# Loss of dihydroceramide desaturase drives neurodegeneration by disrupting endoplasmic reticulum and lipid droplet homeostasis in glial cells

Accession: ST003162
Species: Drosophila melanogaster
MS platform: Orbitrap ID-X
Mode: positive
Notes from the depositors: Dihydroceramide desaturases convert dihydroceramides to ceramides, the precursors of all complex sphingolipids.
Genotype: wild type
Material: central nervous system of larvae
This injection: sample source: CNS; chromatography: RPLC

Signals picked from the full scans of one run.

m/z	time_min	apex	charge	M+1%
498.760	1.34	1.2e5	-	-
494.838	1.34	1.2e5	-	-
656.713	1.34	1.2e5	-	-
476.778	1.34	1.1e5	-	-
496.763	1.34	1.1e5	-	-
508.789	1.34	1.1e5	-	-
652.719	1.34	1.1e5	-	-
440.801	1.34	1.0e5	-	-
559.039	1.34	1.0e5	-	-
281.994	1.34	1.0e5	-	-
486.807	1.34	9.8e4	-	-
414.850	1.34	9.8e4	-	-
284.910	1.34	9.6e4	-	-
780.662	1.34	9.5e4	-	-
276.878	1.34	9.5e4	-	-
474.781	1.34	9.4e4	-	-
576.776	1.34	9.3e4	-	-
720.707	1.34	9.0e4	-	-
634.735	1.34	8.9e4	-	-
724.701	1.34	8.9e4	-	-
936.695	1.34	8.8e4	-	-
206.055	1.34	8.7e4	-	-
632.738	1.34	8.7e4	-	-
428.775	1.34	8.6e4	-	-
627.026	1.34	8.4e4	-	-
788.694	1.34	8.3e4	-	-
848.650	1.34	8.0e4	-	-
486.734	1.34	8.0e4	-	-
714.672	1.34	7.9e4	-	-
676.771	1.34	7.8e4	-	-
624.706	1.34	7.6e4	-	-
418.819	1.34	7.5e4	-	-
552.797	1.34	7.5e4	-	-
280.092	1.34	7.5e4	-	-
558.715	1.34	7.3e4	-	-
550.825	1.34	7.3e4	-	-
372.814	1.34	7.2e4	-	-
523.062	1.34	7.0e4	-	-
860.676	1.34	7.0e4	-	-
336.834	1.34	6.8e4	-	-
432.817	1.34	6.7e4	-	-
792.689	1.34	6.6e4	-	-
299.960	1.34	6.5e4	-	-
207.972	1.34	6.5e4	-	-
569.068	1.34	6.5e4	-	-
258.933	1.34	6.4e4	-	-
770.709	1.34	6.3e4	-	-
701.393	1.34	6.3e4	-	-
692.693	1.34	6.3e4	-	-
768.712	1.34	5.9e4	-	-
548.687	1.34	5.9e4	-	-
622.709	1.34	5.9e4	-	-
710.678	1.34	5.8e4	-	-
268.962	1.34	5.8e4	-	-
772.631	1.34	5.7e4	-	-
682.664	1.34	5.7e4	-	-
542.768	1.34	5.6e4	-	-
346.863	1.34	5.2e4	-	-
210.888	1.34	5.1e4	-	-
918.635	1.34	5.1e4	-	-
554.794	1.34	4.9e4	-	-
544.765	1.34	4.9e4	-	-
348.835	1.34	4.7e4	-	-
760.681	1.34	4.5e4	-	-
684.661	1.34	4.5e4	-	-
637.055	1.34	4.4e4	-	-
916.637	1.34	4.3e4	-	-
680.667	1.34	4.3e4	-	-
332.886	1.34	4.2e4	-	-
616.997	1.34	4.2e4	-	-
840.618	1.34	4.0e4	-	-
328.853	1.34	4.0e4	-	-
496.835	1.34	3.9e4	-	-
358.863	1.34	3.9e4	-	-
680.740	1.34	3.8e4	-	-
550.731	1.34	3.6e4	-	-
233.128	1.34	3.4e4	-	-
924.669	1.34	3.1e4	-	-
294.939	1.35	1.8e5	-	-
300.905	1.35	1.8e5	-	-
516.820	1.35	1.8e5	-	-
742.762	1.35	1.8e5	-	-
760.822	1.35	1.7e5	-	-
506.791	1.35	1.6e5	-	-
818.781	1.35	1.5e5	-	-
584.808	1.35	1.4e5	-	-
808.752	1.35	1.4e5	-	-
800.720	1.35	1.3e5	-	-
526.849	1.35	1.3e5	-	-
274.881	1.35	1.3e5	-	-
679.512	1.35	1.3e5	1	45
390.874	1.35	1.2e5	-	-
810.749	1.35	1.2e5	-	-
666.743	1.35	1.1e5	-	-
436.880	1.35	1.1e5	-	-
798.723	1.35	1.1e5	-	-
868.707	1.35	1.0e5	-	-
642.766	1.35	1.0e5	-	-
878.737	1.35	9.4e4	-	-
820.778	1.35	8.9e4	-	-
